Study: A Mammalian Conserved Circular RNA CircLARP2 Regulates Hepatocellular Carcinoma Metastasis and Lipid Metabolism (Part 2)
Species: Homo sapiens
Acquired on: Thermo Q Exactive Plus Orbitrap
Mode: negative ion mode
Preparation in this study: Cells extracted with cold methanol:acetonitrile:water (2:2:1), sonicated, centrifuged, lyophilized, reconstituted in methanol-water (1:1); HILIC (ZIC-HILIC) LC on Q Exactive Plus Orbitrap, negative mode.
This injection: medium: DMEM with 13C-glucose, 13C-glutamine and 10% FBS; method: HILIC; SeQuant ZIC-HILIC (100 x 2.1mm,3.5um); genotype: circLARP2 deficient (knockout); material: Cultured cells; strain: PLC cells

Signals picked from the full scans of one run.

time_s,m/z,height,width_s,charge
281,546.342,4.2e5,2,-
281,555.372,3.7e5,2,-
281,478.294,2.2e5,2,-
281,674.289,2.1e5,2,1
281,253.217,1.8e5,2,-
281,621.353,1.5e5,2,-
281,609.313,6.7e5,2,1
281,547.345,4.7e5,2,-
281,545.339,2.3e5,2,-
281,531.296,1.8e5,2,-
281,593.331,1.5e5,2,-
281,521.329,7.8e5,2,-
281,527.349,6.7e5,2,1
281,522.333,6.5e5,2,-
281,512.299,6.0e5,2,1
281,520.326,5.2e5,2,-
281,519.323,3.9e5,2,-
281,518.319,2.9e5,2,-
281,544.335,2.7e5,2,-
281,583.297,2.6e5,2,-
281,283.255,1.8e5,2,-
281,591.324,1.8e5,2,1
281,627.271,1.4e5,2,-
282,277.144,5.8e5,2,1
282,118.927,3.7e5,3,-
282,271.228,1.5e5,2,-
282,333.135,6.0e5,9,1
282,281.248,8.9e5,3,1
282,470.348,3.2e5,3,1
283,401.172,1.4e5,3,-
283,365.073,1.7e5,6,-
284,401.123,1.6e5,8,-
284,267.144,2.5e5,8,-
285,387.156,8.4e5,3,1
285,518.250,4.1e5,2,1
285,521.260,2.2e5,2,1
285,465.312,2.0e5,2,-
285,458.289,2.0e5,2,-
285,461.300,2.5e5,2,-
285,462.303,2.3e5,2,-
285,464.309,1.6e5,2,-
285,586.238,1.5e5,2,-
285,612.331,4.4e5,2,1
285,615.341,3.8e5,2,-
285,463.306,2.9e5,2,-
285,460.296,2.8e5,2,-
285,253.217,2.0e5,3,-
285,459.293,1.8e5,2,-
285,550.188,1.6e5,3,-
285,456.283,1.4e5,2,-
285,427.257,1.4e5,2,-
286,411.127,5.0e5,2,-
286,243.196,2.1e5,2,-
286,312.161,2.5e5,2,-
287,482.837,4.2e5,100,-
287,410.860,3.0e5,87,-
287,488.840,1.5e5,7,-
287,428.818,1.4e5,11,-
287,118.927,3.7e5,1,-
288,188.903,4.5e5,116,-
288,282.883,2.6e5,81,-
288,269.212,2.1e5,3,-
289,365.231,5.2e5,3,1
289,433.218,2.2e5,3,1
289,118.927,3.5e5,3,-
289,592.266,3.3e5,2,1
289,363.215,1.6e5,4,-
289,397.238,1.4e5,2,-
289,624.204,1.4e5,2,-
289,148.061,7.7e5,4,-
289,595.276,2.0e5,2,1
290,553.365,8.9e5,2,1
290,609.312,6.5e5,3,1
290,550.355,5.7e5,2,-
290,548.349,5.6e5,2,-
290,547.345,4.7e5,2,-
290,546.342,4.5e5,2,-
290,555.372,4.0e5,2,-
290,677.301,2.7e5,2,-
290,544.335,2.6e5,2,-
290,545.338,2.4e5,2,-
290,478.293,2.2e5,2,-
290,627.271,1.8e5,2,-
290,745.289,1.4e5,2,-
290,619.346,1.3e5,2,-
290,606.303,3.6e5,2,1
290,481.304,3.3e5,2,1
290,531.296,2.1e5,2,-
290,674.291,1.6e5,2,-
290,656.319,3.1e5,2,1
290,659.328,2.6e5,2,-
291,337.143,5.0e5,2,1
292,436.060,1.5e5,3,-
292,118.927,3.8e5,3,-
292,615.341,2.7e5,2,-
292,612.331,1.9e5,3,1
292,224.839,1.4e5,12,-
292,400.884,1.4e5,6,-
293,635.328,2.9e5,2,1
294,460.296,4.6e5,2,-
294,462.303,4.2e5,2,-
294,461.300,3.8e5,2,-
294,463.306,3.6e5,3,-
294,521.260,3.2e5,2,-
294,465.312,2.8e5,2,1
294,459.293,2.8e5,2,-
294,632.318,2.7e5,2,1
294,464.309,2.4e5,2,-
294,586.238,1.9e5,3,1
294,550.188,1.7e5,2,1
294,526.315,1.7e5,3,-
294,703.316,1.4e5,2,-
294,518.250,4.6e5,2,1
294,529.325,1.9e5,3,1
294,456.283,2.2e5,2,-
294,571.276,7.6e5,2,1
294,639.263,3.0e5,2,1
294,458.289,2.5e5,3,-
294,707.250,1.5e5,2,1
294,654.210,1.5e5,2,1
295,297.243,8.1e5,2,1
295,636.253,6.0e5,2,1
295,600.204,4.9e5,2,1
295,704.241,3.5e5,2,1
295,303.233,2.8e5,2,1
295,603.213,2.7e5,2,1
295,558.237,1.9e5,2,-
295,772.228,1.8e5,2,1
295,840.216,1.4e5,2,-
296,595.276,1.8e5,2,1
296,660.254,1.5e5,2,-
296,592.266,3.7e5,2,1
297,467.317,5.6e5,2,1
298,480.292,2.0e5,2,-
298,591.341,9.1e5,2,1
298,588.331,8.6e5,2,1
298,659.329,1.4e5,2,-
298,479.288,6.6e5,3,-
299,118.927,3.4e5,3,-
299,544.266,2.4e5,2,-
299,498.913,1.9e5,23,-
299,114.934,6.6e5,12,-
300,367.246,2.2e5,2,1
300,271.228,3.2e5,2,-
300,325.217,1.7e5,2,-
300,284.223,9.3e5,2,1
300,292.250,2.4e5,2,-
300,294.256,2.3e5,2,-
300,296.263,1.5e5,2,-
300,352.210,1.4e5,2,-
301,269.212,2.8e5,3,-
301,290.243,1.4e5,2,-
301,571.276,8.2e5,2,1
301,602.206,1.4e5,2,-
302,704.241,3.2e5,2,1
302,603.213,2.4e5,2,1
302,707.251,1.4e5,2,1
302,636.253,6.6e5,3,1
302,558.237,1.8e5,2,1
302,654.212,1.7e5,2,1
302,555.341,5.7e5,2,1
302,600.204,5.1e5,2,1
302,526.294,4.6e5,2,1
302,639.263,2.8e5,2,1
302,529.304,2.6e5,2,-
302,632.318,1.6e5,2,1
302,772.228,1.6e5,2,-
303,564.331,7.6e5,3,1
303,249.149,5.9e5,3,1
303,552.331,5.2e5,3,1
303,635.328,1.9e5,2,-
303,408.252,2.7e5,3,1
303,498.320,2.1e5,2,-
303,387.156,2.7e5,2,-
304,243.196,2.3e5,3,-
304,557.331,1.9e5,2,-
304,196.922,1.5e5,135,-
304,526.315,7.7e5,2,1
304,537.352,5.4e5,2,1
304,539.359,4.9e5,2,1
304,535.345,4.2e5,2,-
304,534.342,3.4e5,2,-
304,536.349,3.0e5,3,-
304,533.338,2.4e5,2,-
304,541.325,1.9e5,3,-
304,532.335,1.8e5,2,-
304,148.061,7.4e5,24,-
304,597.313,1.5e5,2,-
305,392.865,2.7e5,81,-
305,158.978,2.2e5,3,-
305,118.927,3.7e5,4,-
305,297.243,3.2e5,3,1
305,282.898,1.4e5,15,-
306,362.938,3.7e5,83,-
306,283.137,1.5e5,2,-
306,306.919,8.7e5,78,-
306,383.328,2.1e5,2,1
307,544.266,3.2e5,2,1
307,547.276,1.7e5,2,-
307,674.843,1.6e5,16,1
307,309.174,7.6e5,8,1
307,464.278,3.1e5,3,1
307,132.942,2.5e5,94,-
307,467.288,1.9e5,2,-
308,299.259,8.3e5,3,1
308,102.957,5.7e5,107,-
308,590.346,4.5e5,2,1
308,118.927,3.9e5,4,-
308,593.357,3.7e5,2,1
308,438.262,1.4e5,2,-
309,308.916,2.9e5,24,-
310,526.294,2.6e5,2,1
310,566.900,1.8e5,16,-
310,646.858,1.8e5,15,-
310,529.304,1.7e5,2,-
310,297.243,3.2e5,2,1
310,614.346,1.4e5,2,1
310,226.963,7.8e5,92,-
310,158.892,2.4e5,129,-
310,296.890,1.7e5,22,-
311,509.336,5.2e5,2,1
311,510.883,3.2e5,22,-
311,736.829,1.7e5,15,-
311,385.939,1.5e5,16,-
311,444.891,1.4e5,15,-
311,266.919,5.9e5,79,-
311,158.978,2.3e5,3,-
311,185.911,2.6e5,113,-
311,286.875,1.6e5,12,-
311,792.860,1.5e5,14,-
311,401.172,3.7e5,2,-
312,118.927,3.7e5,2,-
312,552.331,6.6e5,2,1
313,502.294,5.9e5,2,1
313,623.328,1.7e5,2,-
313,505.304,2.6e5,3,1
313,299.259,7.0e5,2,1
313,420.853,1.5e5,14,-
313,478.847,2.1e5,14,-
314,409.343,2.1e5,3,-
314,271.228,3.6e5,2,1
314,240.929,2.7e5,79,-
314,170.944,2.3e5,35,-
314,324.877,2.2e5,78,-
314,656.885,3.9e5,15,1
314,199.931,2.3e5,31,-
315,526.294,7.0e5,2,1
315,529.304,4.2e5,2,1
315,606.856,2.7e5,23,-
315,294.950,2.6e5,31,-
315,129.976,2.5e5,90,-
315,602.849,1.7e5,23,-
315,594.281,1.5e5,2,-
315,262.912,4.1e5,128,-
315,249.964,2.7e5,32,-
315,132.942,2.4e5,16,-
316,622.299,7.8e5,9,-
316,619.289,7.2e5,9,1
316,269.212,4.8e5,2,1
316,118.927,3.7e5,4,-
316,295.228,2.3e5,2,-
316,447.143,1.6e5,11,-
316,379.156,4.3e5,15,-
316,467.288,4.2e5,2,1
316,623.302,2.1e5,8,-
317,464.278,6.1e5,2,1
317,590.346,1.7e5,3,1
317,593.356,1.6e5,3,-
317,689.349,2.1e5,3,1
317,424.174,1.4e5,2,-
317,688.346,1.4e5,3,-
317,625.375,1.6e5,3,-
317,493.353,1.4e5,3,-
318,611.328,7.2e5,3,1
318,547.354,6.5e5,3,-
318,546.351,6.2e5,3,-
318,608.318,5.7e5,3,1
318,621.361,5.1e5,3,1
318,619.355,4.3e5,3,1
318,623.368,3.6e5,3,1
318,618.351,3.2e5,3,-
318,535.352,2.7e5,4,1
318,617.349,2.7e5,2,-
318,480.309,2.7e5,2,-
318,676.306,2.2e5,3,1
318,616.345,2.1e5,3,-
318,483.320,2.1e5,3,-
318,495.360,1.8e5,2,-
318,365.231,1.7e5,3,-
318,255.233,1.7e5,4,-
318,687.342,1.6e5,3,-
318,747.304,1.6e5,2,1
318,744.293,1.6e5,3,1
318,491.346,1.5e5,3,-
318,445.174,1.4e5,2,-
318,533.312,1.4e5,3,-
318,614.340,1.4e5,2,-
318,679.316,2.9e5,3,1
318,397.168,1.4e5,2,-
319,158.978,2.3e5,2,-
320,430.925,3.1e5,83,-
320,354.204,1.9e5,8,-
320,421.188,1.6e5,6,-
320,596.828,1.5e5,5,-
320,334.906,9.1e5,83,-
320,588.898,7.4e5,7,1
320,470.881,4.9e5,74,1
320,578.871,2.6e5,7,-
320,724.873,2.4e5,6,-
320,397.894,1.7e5,31,-
320,674.843,1.7e5,7,-
320,736.829,1.5e5,7,-
320,196.937,1.4e5,7,-
320,538.869,4.2e5,7,-
320,376.903,1.6e5,7,-
320,238.932,8.2e5,89,-
320,402.894,8.1e5,71,-
320,510.883,3.3e5,6,-
320,258.916,2.4e5,11,-
320,590.825,1.6e5,7,-
321,374.906,4.4e5,44,-
321,442.894,4.0e5,6,-
321,104.954,2.2e5,32,-
321,646.858,1.6e5,7,-
321,275.168,5.4e5,12,-
321,510.320,1.9e5,2,-
321,546.835,1.7e5,5,-
321,502.294,6.0e5,2,1
321,505.304,2.8e5,2,1
322,529.304,3.6e5,3,1
322,118.927,3.3e5,3,-
322,594.281,1.5e5,2,-
322,526.294,8.1e5,3,1
322,644.329,2.6e5,2,1
322,469.335,2.5e5,2,-
322,458.298,2.3e5,3,-
322,255.233,2.0e5,3,-
323,131.944,8.0e5,4,-
323,465.322,6.9e5,2,1
323,463.315,6.2e5,3,-
323,467.328,5.1e5,3,1
323,520.265,4.8e5,3,1
323,464.318,4.2e5,3,-
323,462.312,3.8e5,3,-
323,461.309,3.7e5,3,-
323,460.305,2.9e5,3,-
323,588.253,2.2e5,2,1
323,459.302,1.9e5,3,-
323,321.210,1.6e5,7,-
323,394.890,4.4e5,17,-
323,523.276,2.6e5,3,1
323,531.302,1.7e5,1,1
323,591.263,1.4e5,2,-
323,326.903,3.2e5,15,-
323,353.927,1.5e5,7,-
324,616.362,2.1e5,2,-
324,158.978,1.9e5,3,-
325,509.335,7.7e5,3,1
325,641.286,2.2e5,3,1
325,638.276,2.0e5,2,-
325,627.315,1.8e5,3,-
325,507.328,1.8e5,3,-
325,886.553,1.6e5,3,-
325,578.386,8.4e5,3,-
325,583.403,8.4e5,3,1
325,702.321,7.0e5,2,1
325,576.380,6.7e5,3,-
325,559.328,4.6e5,3,-
325,574.373,4.5e5,2,-
325,556.317,4.2e5,2,1
325,297.243,4.1e5,2,-
325,773.319,4.0e5,3,1
325,770.309,3.6e5,2,1
325,649.384,2.3e5,2,1
325,647.377,2.0e5,2,1
325,838.297,1.9e5,2,1
325,624.305,1.8e5,3,-
325,561.324,1.4e5,2,-
326,705.331,9.2e5,2,1
326,506.325,6.2e5,3,-
326,575.376,5.1e5,3,-
326,281.248,4.5e5,3,-
326,655.302,4.1e5,2,1
326,585.410,3.8e5,2,-
326,652.292,3.5e5,2,1
326,841.306,2.5e5,3,-
326,723.290,1.7e5,3,1
326,720.280,1.8e5,3,-
326,118.927,3.4e5,2,-
327,441.252,5.6e5,7,1
327,422.268,3.2e5,2,1
327,398.230,2.7e5,7,-
327,755.330,1.6e5,4,1
327,681.324,1.5e5,4,-
328,677.309,2.3e5,3,-
328,148.061,9.1e5,11,-
328,533.312,5.6e5,3,-
328,687.342,4.1e5,3,-
328,681.296,3.7e5,2,1
328,624.371,3.3e5,3,-
